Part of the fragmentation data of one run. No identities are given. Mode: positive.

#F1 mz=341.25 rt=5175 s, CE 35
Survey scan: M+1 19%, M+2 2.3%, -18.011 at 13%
134.934:1 169.088:1 213.058:2 229.245:2 247.273:2 287.270:2 294.298:2 307.316:9 325.215:100

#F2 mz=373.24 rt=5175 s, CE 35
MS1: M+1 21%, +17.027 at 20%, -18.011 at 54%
132.989:4 172.996:6 179.125:2 183.088:2 187.035:3 188.964:3 192.193:3 197.198:2 218.219:2 220.895:2 228.939:3 243.115:4 251.236:2 253.149:2 259.075:9 259.750:3 263.265:3 265.042:9 271.254:3 277.009:3 279.217:13 281.245:28 283.242:6 285.332:2 306.262:4 313.349:2 327.056:7 329.884:2 333.796:3 336.392:2 337.241:6 339.324:4 342.131:2 355.329:100 356.212:8 358.210:3

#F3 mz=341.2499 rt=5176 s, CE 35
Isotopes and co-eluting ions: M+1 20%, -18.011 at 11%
107.105:1 121.015:2 135.071:3 149.004:1 157.020:2 165.121:1 168.998:2 182.860:1 187.098:2 189.029:1 217.120:2 231.140:2 245.259:6 247.199:6 259.149:1 295.163:2 299.160:3 305.237:4 323.272:100

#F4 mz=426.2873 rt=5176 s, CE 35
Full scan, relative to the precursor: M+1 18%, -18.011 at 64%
213.046:1 216.971:1 225.951:3 239.074:6 248.202:2 256.176:3 263.258:8 268.326:2 269.958:5 281.145:13 282.172:3 283.991:3 294.014:2 295.304:2 312.249:5 314.379:2 322.195:3 328.386:6 332.060:2 333.231:3 339.114:8 341.423:1 351.887:8 365.802:10 370.311:3 377.443:8 380.308:2 381.356:3 382.114:3 383.341:1 385.306:2 394.908:6 406.242:6 408.158:100 409.147:5 410.182:4

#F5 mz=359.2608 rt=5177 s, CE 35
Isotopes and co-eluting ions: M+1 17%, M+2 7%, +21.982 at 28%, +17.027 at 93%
148.971:1 150.975:1 186.967:2 213.125:1 241.234:1 247.220:5 251.242:32 265.297:11 281.179:1 318.048:1 323.066:3 323.807:1 326.175:2 331.306:1 341.316:100 350.377:1

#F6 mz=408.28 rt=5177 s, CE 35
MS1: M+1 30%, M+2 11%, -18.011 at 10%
125.068:10 132.913:8 153.128:4 155.201:8 156.964:8 162.952:3 167.202:4 167.808:3 171.182:13 190.042:4 205.200:10 240.952:11 243.975:7 251.110:8 257.238:13 264.266:18 271.290:10 273.083:13 276.259:4 277.323:16 281.270:25 314.227:7 315.282:9 341.407:43 354.705:11 357.214:13 359.210:28 362.312:25 372.392:17 373.206:12 377.224:5 380.203:12 390.218:88 391.010:100 394.481:5

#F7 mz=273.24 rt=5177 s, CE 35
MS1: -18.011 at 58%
101.871:2 121.077:2 148.918:1 162.959:1 171.126:2 173.121:3 182.984:8 201.021:6 205.085:5 207.130:10 217.012:2 218.976:5 230.858:6 231.808:7 237.243:1 241.117:2 255.138:100 264.296:12

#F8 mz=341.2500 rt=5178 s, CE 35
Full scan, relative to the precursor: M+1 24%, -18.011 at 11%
109.002:2 120.861:1 135.006:3 149.099:2 157.082:2 165.044:1 173.084:3 183.047:1 187.055:2 201.256:1 245.250:5 247.280:9 259.140:4 295.358:1 299.317:3 305.352:5 323.260:100

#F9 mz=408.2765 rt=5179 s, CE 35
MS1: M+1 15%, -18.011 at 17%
122.868:24 152.830:10 169.042:16 175.188:11 183.122:5 201.207:17 204.144:6 219.997:5 251.273:4 299.333:12 341.401:74 343.354:9 350.306:24 357.106:8 359.346:8 364.739:15 367.179:4 370.257:16 373.190:11 385.169:22 390.338:100 391.119:85

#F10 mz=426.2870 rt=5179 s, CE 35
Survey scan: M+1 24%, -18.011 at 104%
159.159:3 174.976:2 219.278:2 252.046:4 270.105:2 271.750:5 277.110:3 279.267:2 281.299:4 289.823:6 295.911:3 297.753:2 311.166:1 313.240:2 315.015:2 335.023:7 337.067:5 352.225:3 353.083:6 356.419:3 365.891:9 367.233:1 368.222:5 379.074:2 380.731:9 385.209:8 386.041:9 389.651:17 390.832:7 395.117:1 408.100:100 409.306:10 410.949:7

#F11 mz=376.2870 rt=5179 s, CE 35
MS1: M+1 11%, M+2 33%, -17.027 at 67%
109.037:1 121.093:1 152.943:2 160.981:2 181.213:6 191.125:1 197.216:5 200.788:1 241.289:2 242.957:3 256.211:2 262.910:2 270.975:2 272.940:4 285.276:1 285.968:2 294.734:4 305.091:1 308.906:6 312.991:4 317.204:3 326.734:3 327.354:9 333.064:1 341.226:100 342.312:1 344.416:4 345.353:6 349.195:3 354.981:5 356.028:2 358.833:29

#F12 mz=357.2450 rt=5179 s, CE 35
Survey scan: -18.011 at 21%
108.845:1 152.909:1 187.072:1 251.229:18 253.196:2 263.255:1 265.269:10 271.162:1 295.234:1 300.999:2 305.068:2 313.340:1 315.148:2 323.403:5 326.295:2 328.094:1 341.200:100 342.209:2 344.089:3 349.770:3

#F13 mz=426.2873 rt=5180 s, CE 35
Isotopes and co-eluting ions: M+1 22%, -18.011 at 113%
123.014:2 135.899:2 161.147:3 169.118:3 171.063:4 173.142:4 192.969:3 203.207:7 215.144:4 254.175:7 258.817:2 265.046:14 281.268:11 283.167:3 298.242:6 300.031:5 324.337:4 330.239:3 334.035:3 337.688:4 357.289:8 360.346:9 368.389:6 372.269:2 374.402:4 380.233:27 382.381:8 383.207:4 385.108:8 390.160:19 392.173:3 395.090:5 408.162:100 409.236:37 410.149:10 411.290:7

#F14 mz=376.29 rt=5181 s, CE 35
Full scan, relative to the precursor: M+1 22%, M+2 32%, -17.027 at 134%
150.052:3 165.059:2 210.866:3 213.209:3 267.014:9 291.282:13 306.055:1 314.084:3 326.998:4 332.299:3 335.092:12 341.287:100 342.193:1 344.933:5 353.243:4 358.864:52

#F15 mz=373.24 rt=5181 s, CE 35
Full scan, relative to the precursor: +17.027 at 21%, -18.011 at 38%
116.848:7 129.167:5 146.946:3 161.137:11 173.198:4 186.016:6 233.245:8 241.141:10 243.069:13 251.141:5 259.088:6 278.167:4 279.227:16 296.303:4 305.929:4 309.064:7 313.981:6 325.118:3 331.067:14 337.326:6 342.078:7 353.949:14 355.140:100 356.178:3

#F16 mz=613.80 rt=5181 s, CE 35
176.151:10 206.044:5 270.185:3 298.353:12 300.103:7 301.338:4 312.385:10 313.658:20 323.203:9 349.297:6 352.754:7 356.154:17 365.975:13 367.055:9 378.451:13 395.085:4 412.219:3 424.164:15 427.221:7 459.147:18 480.363:5 528.360:8 553.399:8 561.295:11 567.326:6 568.353:2 576.867:7 582.871:4 595.250:78 596.348:100

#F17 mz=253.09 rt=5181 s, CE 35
81.064:1 95.105:4 110.947:3 114.969:3 121.009:3 123.048:2 127.074:3 134.963:3 136.990:2 139.114:8 140.851:1 146.975:9 149.023:9 151.076:32 151.979:1 161.016:4 169.168:1 169.803:6 175.004:2 187.101:1 199.191:2 205.084:5 206.958:16 211.154:8 212.089:6 216.080:4 217.193:37 224.121:2 225.094:9 234.262:2 235.095:100 237.149:2 238.071:9 240.926:2 244.008:1

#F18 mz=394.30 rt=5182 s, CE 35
135.176:6 135.998:6 150.111:3 168.007:3 175.094:4 182.171:9 213.168:9 215.043:6 245.945:3 249.057:8 264.035:23 282.864:7 295.993:9 305.040:9 309.185:9 322.080:6 323.347:10 341.368:39 348.148:15 358.866:5 366.450:41 376.201:100 377.378:16 384.823:22

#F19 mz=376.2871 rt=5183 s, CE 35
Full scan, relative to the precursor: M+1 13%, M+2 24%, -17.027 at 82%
117.018:5 145.144:2 168.928:4 173.036:6 224.151:5 224.956:4 228.078:10 229.167:3 233.235:4 238.187:7 239.206:4 247.229:6 248.187:3 257.101:4 267.959:4 282.695:10 285.967:14 295.269:3 299.188:4 302.144:6 304.909:7 306.208:5 310.028:6 323.352:6 327.006:27 330.142:10 335.257:13 340.093:22 341.253:100 345.425:8 347.095:5 352.971:4 358.154:11 359.029:40 361.146:5 367.138:3

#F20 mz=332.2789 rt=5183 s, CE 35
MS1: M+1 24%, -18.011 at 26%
121.058:8 125.019:17 140.157:3 141.077:6 147.069:4 155.103:3 159.926:4 161.066:6 168.896:6 176.001:2 183.151:9 185.165:2 202.981:4 215.155:11 217.058:5 223.161:3 226.879:15 233.220:5 241.142:3 248.154:13 253.286:18 255.153:17 258.814:6 269.018:5 272.265:5 276.248:7 278.886:24 283.092:16 285.889:6 290.887:8 296.249:13 297.043:27 300.694:12 308.838:7 314.107:61 315.219:100

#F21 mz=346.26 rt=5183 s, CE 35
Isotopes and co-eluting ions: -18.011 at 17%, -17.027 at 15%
127.039:25 133.147:27 149.106:10 163.155:13 170.974:18 175.205:10 183.219:23 189.045:5 193.184:20 211.040:5 217.070:12 219.208:8 223.142:11 224.905:14 226.941:8 235.150:13 237.232:31 249.236:4 250.889:45 253.253:23 267.334:8 275.128:38 276.109:9 280.851:7 288.069:22 293.121:34 297.364:24 301.270:5 304.995:17 310.336:43 311.303:16 315.156:7 316.682:4 319.032:13 328.166:52 329.201:100

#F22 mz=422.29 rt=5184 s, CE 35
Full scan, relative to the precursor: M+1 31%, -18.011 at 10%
121.129:6 127.076:6 132.904:9 154.973:5 157.096:13 167.073:6 170.973:8 173.111:24 186.798:4 188.971:6 227.066:7 235.102:6 261.272:9 265.089:55 273.257:13 279.033:15 281.150:7 296.160:4 297.349:15 319.208:7 327.383:16 337.190:47 339.252:17 351.214:8 353.167:5 355.312:40 357.180:40 358.938:5 372.946:35 375.315:5 390.028:12 391.225:26 394.467:7 404.155:100 405.231:5 413.828:10

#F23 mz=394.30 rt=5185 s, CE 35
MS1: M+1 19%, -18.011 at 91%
127.001:4 191.202:10 199.184:6 243.086:9 243.981:6 271.225:7 285.126:29 292.109:4 296.118:13 299.159:9 313.246:2 325.321:3 341.316:49 343.949:7 345.092:13 353.086:15 358.107:5 359.080:21 363.021:16 364.449:20 366.138:8 367.201:6 376.324:100 377.377:14 378.260:10 384.939:25

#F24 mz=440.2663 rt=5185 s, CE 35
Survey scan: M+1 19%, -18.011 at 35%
135.145:14 141.080:3 183.193:11 187.089:2 198.872:4 203.244:12 211.061:4 217.150:6 260.951:7 265.003:3 295.346:9 299.332:4 306.192:11 310.294:4 321.096:3 334.306:8 346.974:11 350.174:6 353.372:4 366.100:6 380.136:11 385.366:1 386.443:5 387.257:7 388.178:5 389.332:8 390.296:7 391.453:8 395.092:8 396.206:4 404.192:8 404.793:7 405.483:5 409.186:16 422.362:100 423.404:3

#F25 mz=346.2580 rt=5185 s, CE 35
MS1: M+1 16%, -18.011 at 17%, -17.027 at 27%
136.932:6 148.939:5 150.882:12 152.090:16 152.847:7 155.133:5 167.059:4 179.134:7 180.985:11 183.113:19 189.178:5 207.248:8 211.145:9 214.136:3 224.217:5 227.203:20 237.249:11 242.871:3 251.299:26 268.911:7 272.186:10 275.003:18 279.262:78 281.110:6 286.103:4 293.320:18 294.307:3 296.829:9 310.350:66 311.205:39 313.970:6 315.117:16 318.383:6 323.018:7 328.208:100 329.218:59

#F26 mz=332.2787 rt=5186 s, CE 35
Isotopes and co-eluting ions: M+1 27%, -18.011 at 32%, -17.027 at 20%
112.934:13 127.111:6 149.041:5 156.151:9 169.089:5 175.070:6 184.125:5 184.835:4 193.085:8 213.928:21 220.060:7 221.134:6 234.296:5 240.871:40 255.805:18 260.297:5 262.296:4 275.300:7 282.272:7 283.223:25 286.204:20 287.220:9 290.932:9 296.265:12 297.130:13 304.246:14 309.375:17 314.860:100 323.274:23

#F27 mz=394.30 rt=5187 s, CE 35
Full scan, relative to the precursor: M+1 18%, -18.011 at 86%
125.007:11 156.920:8 165.204:5 177.071:9 189.127:14 215.005:19 217.183:14 225.095:7 230.207:5 233.805:8 237.116:6 237.825:4 240.239:9 243.228:6 280.185:15 285.343:10 293.837:6 307.168:8 319.886:17 323.396:13 327.030:3 334.123:9 345.281:9 351.405:14 354.314:9 355.309:7 359.013:29 363.217:42 376.213:100 377.171:46

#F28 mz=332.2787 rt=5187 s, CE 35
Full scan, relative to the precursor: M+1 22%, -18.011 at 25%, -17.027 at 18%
116.153:10 123.046:10 137.064:5 149.142:8 151.990:19 168.148:10 211.089:11 213.258:6 226.882:5 238.249:12 243.216:4 254.129:6 257.291:3 265.282:5 282.302:5 283.325:14 286.721:14 288.113:7 296.303:41 297.192:26 301.120:100 304.105:19 315.245:37

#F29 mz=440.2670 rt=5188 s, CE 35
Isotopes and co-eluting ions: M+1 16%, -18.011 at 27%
133.170:13 134.849:17 151.086:9 159.146:14 182.999:4 185.167:14 189.177:31 277.952:16 297.267:14 309.974:18 315.353:29 341.196:11 351.119:6 365.788:35 393.754:13 399.223:28 404.797:81 408.463:14 422.083:100 425.203:6

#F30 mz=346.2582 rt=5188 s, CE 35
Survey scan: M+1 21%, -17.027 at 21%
122.839:11 133.131:11 135.048:4 152.929:4 155.026:5 157.025:7 161.071:4 169.083:18 174.908:3 184.980:6 186.993:6 191.176:6 200.867:5 205.833:8 209.092:8 210.898:12 219.090:10 227.228:9 236.873:13 240.809:5 255.196:5 264.912:7 268.153:12 277.099:6 279.166:56 293.256:18 297.291:11 302.235:4 309.290:4 310.311:18 311.313:16 313.789:6 315.216:13 328.365:100 329.206:42 337.900:4

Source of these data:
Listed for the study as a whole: food metagenome, blank sample
Mass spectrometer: LTQ-FT (Thermo Fisher Scientific)
Run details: organism: food metagenome; food: Lactic acid bacteria beverages
Dataset: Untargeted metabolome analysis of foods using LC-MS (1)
